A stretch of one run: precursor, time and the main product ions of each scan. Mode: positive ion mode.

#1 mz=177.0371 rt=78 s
70.0668 25
72.0825 3
84.0825 3
86.0982 9
98.9772 43
101.0102 3
110.0732 2
116.9879 10
118.0671 7
119.0209 2
120.0827 15
129.1043 2
132.9603 5
136.0638 100
137.0671 5
141.1043 2
144.0829 9
144.9996 2
146.0621 45
147.0654 4
149.0256 2
150.9710 2
152.0589 2
155.0837 4
159.0939 2
163.0205 3
169.0996 4
170.0625 3

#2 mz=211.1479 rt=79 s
70.0669 27
72.0825 3
84.0826 3
86.0982 9
98.9772 7
107.0511 2
110.0732 4
116.0726 2
116.9879 2
118.0672 11
120.0828 2
129.1044 3
132.9604 3
136.0639 100
137.0672 5
141.1044 2
144.0830 10
144.9997 2
146.0622 48
147.0655 4
152.0590 2
155.0838 2
170.0626 3
181.0999 4
188.0734 22
189.0768 3
195.1158 5
197.1314 3

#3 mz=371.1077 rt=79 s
56.0513 4
70.0671 100
72.0828 15
73.0488 12
84.0465 8
84.0829 39
86.0986 27
91.0595 12
110.0737 29
115.0890 5
116.0730 7
120.0832 7
129.1048 31
136.0644 29
136.0782 12
147.0791 6
147.1155 5
149.0261 7
187.1112 4
203.1064 5
215.1430 6
227.1180 7
229.1588 23
244.1335 16
244.1450 7
244.1697 8
285.0146 8
355.0759 4

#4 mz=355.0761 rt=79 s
70.0671 100
72.0828 13
73.0488 13
84.0465 7
84.0829 40
86.0985 24
91.0595 11
97.0306 9
110.0736 26
115.0890 6
116.0730 6
120.0833 6
129.1048 33
130.0676 5
136.0644 44
136.0782 14
147.0791 6
147.1156 6
149.0261 12
203.1064 6
215.1431 6
227.1181 12
229.1588 26
244.1334 10
244.1450 10
244.1699 8
285.0146 10
355.0759 6

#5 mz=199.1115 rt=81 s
70.0668 18
72.0825 3
84.0826 2
86.0982 7
98.9772 12
110.0732 2
116.9879 3
118.0671 7
120.0828 9
129.1044 2
132.9604 3
136.0639 100
137.0610 2
137.0671 5
141.1043 2
144.0829 7
144.9996 2
146.0621 36
147.0654 4
152.0589 2
155.0837 1
169.0997 3
170.0626 3
181.0998 3
188.0733 19
189.0767 3
195.1157 2
197.1313 2

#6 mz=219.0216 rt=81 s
70.0669 16
72.0826 2
84.0826 3
86.0983 6
98.9773 3
110.0733 2
118.0672 12
120.0829 2
129.1045 2
132.9605 2
136.0640 100
137.0611 2
137.0672 6
138.0795 2
142.0673 1
143.0752 2
144.0831 9
144.9997 2
146.0623 45
147.0656 4
152.0591 2
155.0839 1
170.0627 3
181.1000 3
188.0735 16
189.0769 2
195.1158 2
197.1315 2

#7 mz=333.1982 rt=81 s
56.0513 6
70.0671 100
72.0828 18
73.0488 16
84.0465 9
84.0829 54
86.0985 31
91.0595 15
97.0306 10
98.9776 6
102.0936 6
110.0736 27
116.0730 7
120.0832 8
129.1048 37
130.0676 6
136.0644 74
136.0782 14
147.1155 7
149.0261 12
151.0642 7
152.0595 7
168.0911 14
227.1181 6
229.1588 20
244.1334 8
244.1698 7
285.0145 9

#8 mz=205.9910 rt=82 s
70.0668 18
72.0825 3
84.0826 3
86.0982 8
98.9772 9
110.0732 2
116.0726 2
116.9879 3
118.0671 10
120.0828 2
129.1044 3
132.9604 2
136.0639 100
137.0609 2
137.0671 6
141.1044 2
144.0829 10
144.9996 3
146.0621 50
147.0655 6
152.0589 3
169.0997 2
170.0626 4
181.0998 4
188.0734 24
189.0767 3
195.1157 2
197.1313 3

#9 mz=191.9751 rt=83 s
70.0669 20
72.0825 3
84.0826 3
86.0983 8
98.9773 19
110.0732 2
116.9880 6
118.0672 6
120.0828 14
129.1044 3
132.0829 2
132.9604 3
136.0639 100
137.0610 2
137.0672 5
141.1044 2
144.0830 7
144.9997 3
146.0622 36
147.0655 3
150.9711 2
152.0590 2
159.0941 2
169.0997 5
170.0627 3
181.0999 4
188.0734 21
189.0768 2

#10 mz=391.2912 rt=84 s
70.0671 100
71.0705 4
72.0828 13
73.0488 19
84.0465 7
84.0829 49
86.0985 24
91.0595 20
110.0737 28
115.0890 5
116.0730 6
120.0833 6
129.1048 39
136.0644 14
136.0783 12
147.0792 6
147.1155 5
149.0261 9
183.1527 4
203.1064 6
215.1430 6
229.1588 29
244.1336 15
244.1699 9
268.1088 5
285.0147 12
317.0865 5
355.0761 6

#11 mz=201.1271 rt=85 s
70.0669 15
72.0825 2
84.0826 2
86.0982 6
98.9772 8
110.0732 1
116.9879 2
118.0672 4
120.0828 8
129.1044 2
132.9604 2
136.0639 100
137.0610 2
137.0672 6
138.0794 2
141.1043 2
144.0830 5
144.9996 2
146.0622 24
147.0655 2
152.0590 1
169.0997 4
170.0627 2
181.0999 3
188.0734 12
189.0768 1
195.1157 2
197.1314 3

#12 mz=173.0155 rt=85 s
70.0668 16
72.0824 3
84.0825 2
86.0982 7
98.9771 38
101.0101 2
116.9878 11
118.0671 7
119.0208 2
120.0827 19
121.0860 2
129.1042 2
132.9603 4
136.0637 100
137.0670 5
141.1042 2
144.0828 9
144.9995 3
146.0620 44
147.0654 4
149.0255 2
150.9709 2
152.0588 2
155.0836 2
159.0938 2
163.0204 2
169.0995 7
170.0624 3

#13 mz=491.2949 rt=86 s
70.0671 100
71.0705 4
72.0828 11
84.0465 7
84.0829 30
86.0986 17
101.0732 4
102.0937 4
104.0552 4
110.0737 21
112.0893 4
115.0891 4
120.0833 4
129.1048 35
136.0644 23
136.0783 12
147.0792 6
152.0596 4
183.1526 5
203.1064 7
229.1589 38
230.1177 4
230.1628 5
231.1283 6
244.1337 16
244.1699 8
245.1179 4
268.1089 5

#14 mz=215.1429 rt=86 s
70.0669 12
72.0825 2
84.0826 2
86.0983 5
98.9773 4
107.0511 1
110.0732 2
118.0672 6
120.0828 1
129.1044 2
132.9604 1
136.0639 100
137.0610 2
137.0672 5
138.0794 1
141.1043 1
144.0830 5
144.9996 1
146.0622 26
147.0655 3
153.1045 1
155.0838 1
170.0626 2
181.0999 2
188.0734 10
189.0768 1
195.1158 1
197.1314 2

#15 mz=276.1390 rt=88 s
70.0670 17
72.0826 2
84.0827 4
86.0984 4
98.0621 2
107.0512 3
110.0734 4
120.0830 2
129.1046 3
136.0641 100
137.0611 2
137.0673 5
138.0796 2
149.0258 1
154.0762 1
155.0841 2
168.0908 1
195.1160 1
229.1583 1
235.1226 2
251.1541 1
261.1274 8
262.1310 1
268.1082 6

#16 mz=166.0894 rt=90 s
70.0668 10
72.0825 2
84.0825 1
86.0982 5
98.9772 37
101.0102 3
116.0726 1
116.9879 9
118.0671 3
119.0209 2
120.0828 13
129.1044 2
132.9604 3
136.0638 100
137.0609 2
137.0671 6
144.0829 4
144.9996 2
146.0621 19
147.0654 2
149.0256 1
150.9710 1
153.1044 1
155.0837 1
158.9988 2
159.0939 1
161.0318 1
163.0205 2

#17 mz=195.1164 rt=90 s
70.0669 16
72.0826 2
84.0827 2
86.0983 6
98.9773 14
110.0733 1
116.0728 1
116.9880 3
118.0673 4
120.0829 7
129.1045 2
132.9605 2
136.0640 100
137.0612 2
137.0673 5
138.0796 1
141.1044 1
144.0831 4
144.9997 2
146.0623 23
147.0656 2
153.1046 1
163.0206 1
169.0998 3
170.0628 1
181.1000 2
188.0735 11
189.0769 1

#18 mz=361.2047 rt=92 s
70.0671 100
72.0828 13
73.0488 21
84.0465 9
84.0829 68
86.0985 31
91.0595 22
110.0736 36
115.0890 6
116.0730 7
120.0833 7
129.1048 39
130.0524 6
130.0677 6
136.0643 24
136.0782 15
147.0792 14
149.0261 14
203.1064 7
215.1430 7
227.1069 6
229.1588 28
244.1336 30
244.1698 7
268.1088 10
285.0147 16
355.0760 10
361.2044 6

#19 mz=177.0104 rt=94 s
70.0669 12
72.0826 2
84.0827 1
86.0983 5
98.9773 28
101.0104 2
116.9880 4
118.0673 3
120.0829 13
132.9605 2
136.0639 100
137.0611 2
137.0673 5
138.0796 1
144.0830 3
144.9997 1
146.0623 13
147.0656 1
169.0998 2

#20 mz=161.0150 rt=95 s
70.0668 7
72.0824 1
86.0981 3
98.9771 24
101.0101 1
116.9878 5
118.0670 2
120.0827 18
121.0860 2
132.9603 2
136.0636 100
137.0608 2
137.0669 6
138.0792 1
144.0827 3
144.9994 1
146.0620 12
147.0653 1
158.9986 2

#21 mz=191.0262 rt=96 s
70.0668 9
72.0825 1
86.0982 4
98.9772 11
116.9878 2
118.0671 2
120.0827 7
132.9604 2
136.0637 100
137.0609 2
137.0670 5
138.0793 2
141.1042 1
144.0828 2
144.9995 1
146.0621 12
147.0653 1
163.0204 1
169.0995 3
181.0997 2
188.0732 7

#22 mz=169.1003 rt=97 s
70.0669 8
72.0825 2
86.0983 4
98.9773 20
101.0103 1
116.9879 4
118.0672 2
120.0828 17
121.0862 1
132.9604 2
136.0638 100
137.0610 2
137.0672 5
138.0794 1
144.0829 3
144.9996 1
146.0622 12
147.0654 1
155.0838 1
163.0205 1
169.0997 3

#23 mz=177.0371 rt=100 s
70.0667 6
72.0824 1
86.0981 3
98.9771 16
101.0101 1
116.9878 1
118.0670 1
120.0826 11
132.9603 1
136.0636 100
137.0608 2
137.0668 5
138.0791 1
144.0827 2
146.0619 9
169.0994 2

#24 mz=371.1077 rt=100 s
70.0671 100
72.0828 15
73.0488 22
84.0465 7
84.0829 35
86.0985 32
91.0595 21
110.0736 25
112.0893 7
115.0890 6
116.0730 8
120.0833 8
129.1048 32
136.0644 23
136.0782 17
147.0791 6
149.0261 11
175.1223 14
203.1064 8
215.1430 9
229.1588 29
244.1335 16
244.1698 6
268.1089 18
285.0147 16
317.0865 6
355.0761 10
361.2046 20

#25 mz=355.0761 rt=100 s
70.0671 100
72.0828 16
73.0488 20
84.0465 9
84.0829 38
86.0985 31
91.0595 19
102.0936 12
110.0736 27
112.0892 7
116.0730 8
120.0832 10
129.1048 36
130.0676 7
136.0643 36
136.0782 18
147.0791 7
149.0261 19
159.0945 6
175.1222 15
203.1064 11
215.1429 9
229.1588 35
244.1335 14
244.1698 7
268.1088 23
285.0146 18
355.0760 11

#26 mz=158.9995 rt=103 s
70.0667 5
86.0981 3
98.9771 21
101.0101 1
116.9877 1
120.0826 20
121.0859 2
132.9602 1
136.0636 100
137.0607 2
137.0668 5
138.0791 1
144.0826 1
146.0619 7
158.9985 1

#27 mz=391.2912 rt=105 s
70.0671 100
72.0828 11
73.0488 29
84.0465 9
84.0829 43
86.0985 28
91.0595 31
110.0736 27
115.0890 6
116.0730 7
120.0832 8
129.1048 47
136.0644 34
136.0782 38
147.0791 7
149.0261 17
181.1006 5
203.1064 15
215.1429 13
229.1588 47
244.1335 16
244.1698 7
268.1088 25
285.0147 23
286.0149 5
317.0864 8
355.0760 12
361.2042 6

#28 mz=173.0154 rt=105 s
70.0668 15
72.0825 2
86.0982 8
98.9772 29
101.0102 2
107.0510 1
116.9879 8
118.0671 4
119.0209 2
120.0827 41
121.0861 4
132.9603 4
134.9985 2
136.0638 100
137.0609 2
137.0670 5
141.1042 2
144.0828 5
144.9995 2
146.0621 23
147.0654 2
149.0256 2
150.9710 2
155.0837 1
158.9987 2
163.0204 1
166.0886 2
169.0996 8

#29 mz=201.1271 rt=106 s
70.0669 19
72.0825 2
84.0826 2
86.0983 10
98.0620 1
98.9773 10
107.0511 2
110.0733 1
116.0727 1
116.9880 2
118.0672 3
120.0829 21
121.0862 1
129.1044 1
132.9604 2
136.0639 100
137.0611 1
137.0673 5
138.0795 1
141.1044 2
144.0830 3
144.9997 1
146.0623 15
147.0655 1
169.0998 6
181.0999 4
188.0735 7
197.1315 2

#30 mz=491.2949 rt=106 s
70.0671 100
71.0705 4
72.0828 8
84.0465 7
84.0829 24
86.0986 19
91.0595 4
97.0307 5
110.0737 20
115.0891 4
116.0730 4
120.0832 7
129.1048 24
136.0644 24
136.0783 12
147.0792 6
152.0596 5
183.1527 4
203.1065 14
215.1430 5
229.1589 43
230.1177 5
230.1625 4
231.1286 4
242.1907 4
244.1337 14
245.1176 4
268.1088 8

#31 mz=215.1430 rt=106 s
70.0669 17
72.0826 3
84.0826 2
86.0983 12
98.0620 2
98.9773 6
107.0511 2
110.0733 2
116.0727 2
116.9880 2
118.0672 6
120.0829 2
129.1044 2
132.9605 2
136.0640 100
137.0611 1
137.0672 5
138.0795 2
141.1044 2
144.0831 6
146.0623 28
147.0656 3
155.0839 2
170.0628 2
181.1000 5
188.0735 12
195.1159 2
197.1315 4

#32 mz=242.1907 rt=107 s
70.0670 30
72.0826 4
84.0463 2
84.0827 6
86.0984 24
98.0621 3
102.0934 3
107.0513 5
110.0734 7
116.0728 4
120.0831 6
129.1046 5
136.0642 100
136.0778 22
137.0674 5
141.1046 6
146.0625 4
149.0259 3
155.0842 3
181.1002 7
185.1680 2
188.0738 4
195.1161 2
197.1682 2
225.1634 13
229.1584 3
235.1226 4
242.1902 9

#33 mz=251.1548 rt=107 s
70.0670 26
72.0826 3
84.0463 2
84.0827 5
86.0984 16
98.0621 3
102.0934 2
107.0512 5
110.0734 5
116.0728 2
120.0830 4
129.1046 4
136.0641 100
136.0777 19
137.0611 2
137.0674 5
137.0812 2
141.1045 5
149.0258 2
155.0841 3
181.1001 6
197.1681 2
225.1634 11
229.1583 3
233.1321 2
235.1225 3
242.1901 8
251.1542 5

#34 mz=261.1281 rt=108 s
70.0670 46
72.0827 5
73.0487 3
84.0464 3
84.0828 10
86.0984 28
98.0622 6
102.0935 3
107.0513 11
110.0735 7
116.0729 4
120.0831 7
129.1046 6
136.0642 100
136.0780 36
137.0675 5
137.0814 3
141.1046 6
149.0260 3
155.0842 6
181.1003 7
197.1683 4
225.1635 19
229.1585 3
235.1227 3
242.1903 12
251.1544 4
261.1277 28

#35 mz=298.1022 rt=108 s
70.0670 44
72.0827 4
73.0487 4
84.0828 8
86.0984 9
91.0594 3
98.0621 7
102.0935 5
107.0513 13
110.0735 7
116.0729 3
120.0831 5
129.1046 8
136.0642 100
136.0779 38
137.0675 6
137.0813 4
149.0259 4
154.0763 3
155.0842 6
195.1162 3
203.1061 3
229.1585 5
259.1483 3
261.1277 20
262.1313 4
268.1084 4
285.0143 3

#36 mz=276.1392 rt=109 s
70.0670 76
72.0827 6
84.0828 15
86.0984 30
98.0621 11
102.0935 7
107.0513 19
110.0735 13
116.0728 5
120.0831 11
129.1046 10
136.0642 100
136.0779 62
137.0675 5
137.0813 5
141.1046 6
149.0259 5
155.0842 10
181.1003 6
225.1635 20
229.1585 6
233.1323 5
235.1228 7
242.1903 13
251.1543 6
261.1276 49
262.1313 8
268.1084 5

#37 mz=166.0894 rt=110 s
70.0669 38
72.0825 6
84.0826 3
86.0983 32
98.9773 100
101.0103 5
116.0727 4
116.9880 35
118.0672 10
119.0210 7
120.0828 19
132.9604 10
134.9987 4
136.0639 61
136.0777 14
141.1044 4
144.0830 13
144.9998 4
146.0623 53
147.0656 5
149.0258 4
150.9712 4
155.0839 5
158.9989 4
159.0941 4
161.0146 4
161.0320 4
163.0207 5

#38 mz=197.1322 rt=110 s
70.0669 60
72.0825 6
84.0826 4
86.0983 38
98.0620 5
98.9773 33
107.0511 5
116.0726 5
116.9880 14
118.0672 19
120.0829 14
129.1044 4
132.9604 9
136.0640 52
136.0777 26
141.1045 7
144.0831 20
144.9998 6
146.0623 100
147.0656 9
150.9711 4
155.0839 5
169.0998 33
170.0627 7
181.1000 9
188.0735 55
189.0769 6
197.1315 8

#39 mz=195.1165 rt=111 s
70.0668 67
72.0825 7
84.0826 5
86.0982 39
98.0619 5
98.9772 43
107.0511 5
116.0726 5
116.9879 18
118.0672 17
120.0828 12
129.1044 5
132.9604 8
136.0639 54
136.0777 28
141.1044 6
144.0830 19
144.9997 7
146.0622 100
147.0655 9
155.0838 5
163.0206 5
169.0997 40
170.0626 7
181.0999 10
188.0734 60
189.0768 6
195.1158 4

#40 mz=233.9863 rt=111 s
70.0670 75
72.0826 10
84.0463 6
84.0827 11
86.0984 46
98.0621 9
98.9774 5
102.0934 9
107.0512 12
110.0734 7
116.0728 7
120.0830 11
129.1045 10
136.0641 100
136.0779 55
137.0674 5
137.0813 5
141.1046 10
146.0625 14
149.0259 5
155.0841 10
169.1364 5
181.1002 9
188.0737 16
195.1161 8
197.1318 16
225.1634 22
229.1584 6

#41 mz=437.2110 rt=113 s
70.0671 100
71.0705 4
72.0828 11
84.0465 9
84.0829 30
86.0986 19
91.0565 7
101.0732 6
110.0737 16
115.0890 4
116.0730 4
119.0516 7
120.0833 5
129.1048 44
136.0645 11
136.0783 65
137.0816 7
147.0468 6
147.0792 5
149.0262 9
181.1006 7
183.1527 4
203.1064 20
215.1431 15
229.1589 34
239.1546 7
240.1387 6
244.1337 13

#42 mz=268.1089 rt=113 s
70.0670 84
72.0827 8
73.0487 7
84.0828 17
86.0984 59
98.0621 10
102.0935 15
107.0513 18
110.0735 14
116.0729 8
120.0831 14
129.1046 17
136.0643 100
136.0780 80
137.0814 7
149.0259 8
155.0842 11
181.1003 9
195.1162 7
203.1061 7
215.1427 7
225.1636 9
229.1585 9
242.1903 7
259.1484 10
261.1277 58
262.1313 9
268.1084 7

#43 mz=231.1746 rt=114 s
70.0670 100
72.0826 12
84.0463 6
84.0827 13
86.0984 76
98.0621 11
98.9774 10
102.0934 14
107.0513 16
110.0734 10
116.0728 10
120.0830 13
129.1046 13
132.9606 7
136.0642 95
136.0779 71
137.0813 6
141.1046 8
144.0832 5
146.0625 16
155.0842 11
181.1002 10
188.0738 17
195.1161 11
197.1318 12
203.1060 6
225.1634 7
229.1584 8

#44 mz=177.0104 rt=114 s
70.0669 65
72.0825 8
86.0982 51
98.0620 5
98.9772 100
101.0102 5
107.0511 5
116.0726 6
116.9879 45
118.0672 19
119.0210 9
120.0828 12
129.1044 5
132.9604 13
134.9986 6
136.0639 35
136.0778 29
141.1044 6
144.0830 22
144.9997 6
146.0622 100
147.0655 10
149.0257 6
150.9711 7
155.0838 8
163.0206 6
169.0997 37
170.0627 6

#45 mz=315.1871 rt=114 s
70.0671 40
72.0827 9
73.0488 11
84.0465 5
84.0829 26
86.0985 18
91.0564 5
91.0595 10
98.9776 6
102.0936 29
110.0736 12
116.0730 9
120.0832 11
123.1193 8
129.1048 28
130.0676 9
136.0643 100
136.0781 42
149.0261 9
181.1004 5
203.1063 10
215.1429 10
229.1587 16
244.1335 5
259.1486 13
276.1754 7
285.0146 9
302.2014 14

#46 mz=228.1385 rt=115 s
70.0670 100
72.0826 14
84.0463 7
84.0827 12
86.0984 99
98.0621 11
98.9774 12
102.0934 14
107.0512 15
110.0734 10
116.0728 10
118.0674 26
120.0830 13
129.1045 12
132.9606 7
136.0642 55
136.0780 73
141.1046 8
144.0833 19
146.0625 75
147.0658 17
155.0841 11
169.1364 6
181.1002 12
188.0738 40
189.0771 8
195.1161 12
197.1318 24

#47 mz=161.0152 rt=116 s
56.9665 6
70.0670 55
72.0826 7
84.0827 3
86.0984 43
98.9774 100
101.0104 5
107.0512 4
116.0728 5
116.9881 38
118.0673 12
119.0211 7
120.0830 8
129.1046 3
130.0674 5
132.0831 4
132.9605 9
134.9988 5
136.0641 24
136.0780 17
141.1046 4
144.0832 17
144.9999 4
146.0625 71
147.0658 7
150.9713 3
155.0840 5
158.9991 4

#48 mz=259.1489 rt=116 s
70.0670 100
72.0827 10
84.0464 7
84.0828 18
86.0984 95
98.0622 13
102.0935 23
107.0513 22
110.0735 13
116.0729 11
120.0831 18
123.1192 6
129.1047 18
130.0676 7
136.0643 57
136.0781 90
137.0814 6
147.0466 6
149.0260 6
155.0843 11
181.1004 11
195.1162 6
203.1062 7
215.1428 6
229.1586 8
233.1324 6
235.1228 6
259.1484 15

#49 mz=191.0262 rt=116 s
70.0669 78
72.0825 9
84.0826 6
86.0983 59
98.0620 6
98.9773 62
102.0933 8
107.0511 6
116.0726 6
116.9880 27
118.0672 18
120.0828 9
129.1044 6
132.9604 12
136.0640 31
136.0778 38
141.1044 8
144.0830 21
144.9998 7
146.0623 100
147.0656 10
155.0838 6
159.0941 6
169.0997 44
170.0626 8
181.1000 12
188.0735 62
189.0769 7

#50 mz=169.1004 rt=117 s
70.0669 52
72.0826 9
84.0827 4
86.0983 67
98.9774 100
101.0104 5
102.0934 4
116.0727 5
116.9881 42
118.0673 19
119.0211 8
120.0829 10
129.1045 4
132.9605 12
134.9987 5
136.0641 23
136.0779 22
141.1045 5
144.0831 20
144.9999 5
146.0624 94
147.0657 9
149.0259 5
150.9713 6
155.0840 7
159.0942 6
163.0208 6
169.0999 25

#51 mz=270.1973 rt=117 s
70.0670 98
72.0827 10
73.0487 7
84.0828 20
86.0984 63
98.0622 13
102.0935 30
107.0513 21
110.0735 16
116.0729 11
120.0831 18
123.1192 7
129.1046 23
136.0643 72
136.0780 100
137.0814 9
147.0466 7
149.0260 9
155.0842 12
181.1003 15
195.1162 7
203.1062 11
215.1427 11
229.1585 11
235.1228 9
259.1484 17
261.1277 51
262.1313 8

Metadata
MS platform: Q Exactive
Preparation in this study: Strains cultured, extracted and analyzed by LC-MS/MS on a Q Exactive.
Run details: run type: pooled QC
Data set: Tiny Earth JGI strains Batch 1
Tags: Tiny Earth, JGI, Antibiotic Discovery
MassIVE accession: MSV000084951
